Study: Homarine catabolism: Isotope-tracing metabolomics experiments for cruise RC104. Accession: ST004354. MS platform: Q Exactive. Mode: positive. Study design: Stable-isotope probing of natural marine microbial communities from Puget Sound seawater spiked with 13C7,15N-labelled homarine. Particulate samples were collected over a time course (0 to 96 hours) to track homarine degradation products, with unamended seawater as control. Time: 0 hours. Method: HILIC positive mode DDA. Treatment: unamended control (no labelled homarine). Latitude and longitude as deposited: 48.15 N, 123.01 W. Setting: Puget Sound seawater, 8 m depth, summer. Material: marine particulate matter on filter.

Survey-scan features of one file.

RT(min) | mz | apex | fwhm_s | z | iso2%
6.16 | 138.0351 | 1.1e4 | 20 | - | -
6.16 | 259.1689 | 9.3e3 | 45 | - | -
6.16 | 240.2319 | 8.6e3 | 61 | - | -
6.16 | 227.1387 | 8.3e3 | 64 | - | -
6.16 | 138.0331 | 8.1e3 | 19 | - | -
6.16 | 240.1703 | 8.0e3 | 91 | - | -
6.16 | 83.0469 | 8.0e3 | 119 | - | -
6.16 | 304.2842 | 7.6e3 | 51 | - | -
6.16 | 144.0806 | 7.0e3 | 32 | - | -
6.19 | 343.2951 | 3.4e4 | 250 | - | -
6.19 | 196.0037 | 1.9e4 | 25 | - | -
6.19 | 138.1402 | 1.4e4 | 24 | - | -
6.19 | 371.3263 | 1.4e4 | 35 | - | -
6.19 | 121.0842 | 1.4e4 | 29 | - | -
6.19 | 137.9696 | 9.9e3 | 17 | - | -
6.19 | 352.0464 | 9.5e3 | 23 | - | -
6.19 | 306.1807 | 8.7e3 | 78 | - | -
6.19 | 227.1540 | 8.3e3 | 80 | - | -
6.19 | 610.1832 | 7.7e3 | 61 | - | -
6.19 | 225.1959 | 7.4e3 | 136 | - | -
6.19 | 138.9686 | 6.7e3 | 96 | - | -
6.19 | 214.1798 | 6.3e3 | 25 | - | -
6.21 | 240.1420 | 2.7e4 | 215 | - | -
6.21 | 181.9856 | 1.2e4 | 28 | - | -
6.21 | 138.0746 | 1.0e4 | 29 | - | -
6.21 | 213.0942 | 8.2e3 | 10 | - | -
6.21 | 353.3520 | 7.5e3 | 30 | - | -
6.21 | 272.2580 | 7.2e3 | 58 | - | -
6.21 | 73.0402 | 6.4e3 | 10 | - | -
6.23 | 160.0367 | 2.6e4 | 30 | - | -
6.23 | 103.0545 | 1.7e4 | 20 | - | -
6.23 | 138.0854 | 1.6e4 | 22 | - | -
6.23 | 171.1378 | 8.0e3 | 75 | - | -
6.26 | 241.9104 | 8.2e3 | 25 | - | -
6.26 | 140.1068 | 7.3e3 | 70 | - | -
6.26 | 371.3626 | 7.1e3 | 87 | - | -
6.28 | 258.9289 | 8.0e3 | 16 | - | -
6.28 | 235.9128 | 7.9e3 | 53 | - | -
6.31 | 242.1576 | 9.2e3 | 58 | - | -
6.31 | 173.1298 | 8.2e3 | 16 | - | -
6.31 | 186.2215 | 8.0e3 | 10 | - | -
6.31 | 231.2509 | 7.1e3 | 51 | - | -
6.31 | 102.0665 | 6.9e3 | 19 | - | -
6.33 | 164.0350 | 1.1e4 | 22 | - | -
6.33 | 127.1245 | 8.1e3 | 9 | - | -
6.33 | 137.9036 | 7.0e3 | 12 | - | -
6.33 | 189.0732 | 6.6e3 | 29 | - | -
6.36 | 236.0729 | 9.3e3 | 131 | - | -
6.36 | 278.2022 | 9.0e3 | 96 | - | -
6.36 | 400.2436 | 8.5e3 | 187 | - | -
6.36 | 210.0500 | 7.2e3 | 31 | - | -
6.38 | 182.1020 | 1.9e4 | 32 | - | -
6.38 | 316.2842 | 8.9e3 | 27 | - | -
6.41 | 128.1310 | 3.4e4 | 32 | - | -
6.41 | 180.9516 | 7.9e3 | 41 | - | -
6.43 | 94.0529 | 1.2e4 | 97 | - | -
6.45 | 157.1698 | 1.5e4 | 78 | - | -
6.45 | 210.1334 | 1.2e4 | 28 | - | -
6.45 | 127.1247 | 9.2e3 | 18 | - | -
6.45 | 246.1446 | 7.3e3 | 132 | - | -
6.50 | 313.1429 | 8.3e3 | 280 | - | -
6.50 | 213.0942 | 6.9e3 | 16 | - | -
6.52 | 165.0756 | 1.1e4 | 29 | - | -
6.55 | 195.1225 | 1.1e4 | 23 | - | -
6.55 | 330.2633 | 8.5e3 | 112 | - | -
6.55 | 101.0794 | 6.9e3 | 55 | - | -
6.57 | 175.1076 | 9.4e3 | 16 | - | -
6.57 | 96.0641 | 8.2e3 | 74 | - | -
6.57 | 103.0505 | 7.7e3 | 26 | - | -
6.57 | 188.1279 | 7.3e3 | 40 | - | -
6.60 | 242.2223 | 2.3e4 | 87 | 1 | -
6.60 | 218.1385 | 1.4e4 | 39 | - | -
6.62 | 82.8654 | 6.4e3 | 32 | - | -
6.67 | 192.1228 | 7.5e3 | 42 | - | -
6.67 | 193.0946 | 6.9e3 | 107 | - | -
6.67 | 83.2570 | 6.8e3 | 10 | - | -
6.72 | 230.0591 | 8.8e3 | 31 | - | -
6.75 | 315.3002 | 1.6e4 | 98 | - | -
6.77 | 195.1226 | 1.2e4 | 10 | - | -
6.77 | 202.1799 | 1.1e4 | 28 | - | -
6.79 | 184.9198 | 6.8e3 | 39 | - | -
6.82 | 233.9145 | 7.9e3 | 294 | - | -
6.82 | 229.1544 | 7.0e3 | 25 | - | -
6.82 | 141.0657 | 6.8e3 | 35 | - | -
6.84 | 231.9288 | 9.9e3 | 45 | - | -
6.84 | 215.0888 | 9.2e3 | 30 | - | -
6.87 | 188.0268 | 7.9e3 | 70 | - | -
6.89 | 340.0283 | 6.8e3 | 7 | - | -
6.94 | 256.0586 | 1.4e4 | 87 | - | -
6.94 | 183.1069 | 8.2e3 | 14 | - | -
6.99 | 201.0521 | 2.5e4 | 31 | - | -
6.99 | 140.0106 | 1.3e4 | 36 | - | -
6.99 | 223.0338 | 9.9e3 | 26 | - | -
6.99 | 245.0159 | 8.0e3 | 24 | - | -
7.01 | 227.1023 | 1.5e4 | 26 | - | -
7.01 | 148.0964 | 1.1e4 | 14 | - | -
7.01 | 95.0495 | 9.4e3 | 202 | - | -
7.01 | 215.0880 | 8.7e3 | 10 | - | -
7.01 | 232.9628 | 8.4e3 | 69 | - | -
7.04 | 157.0832 | 1.2e4 | 24 | - | -
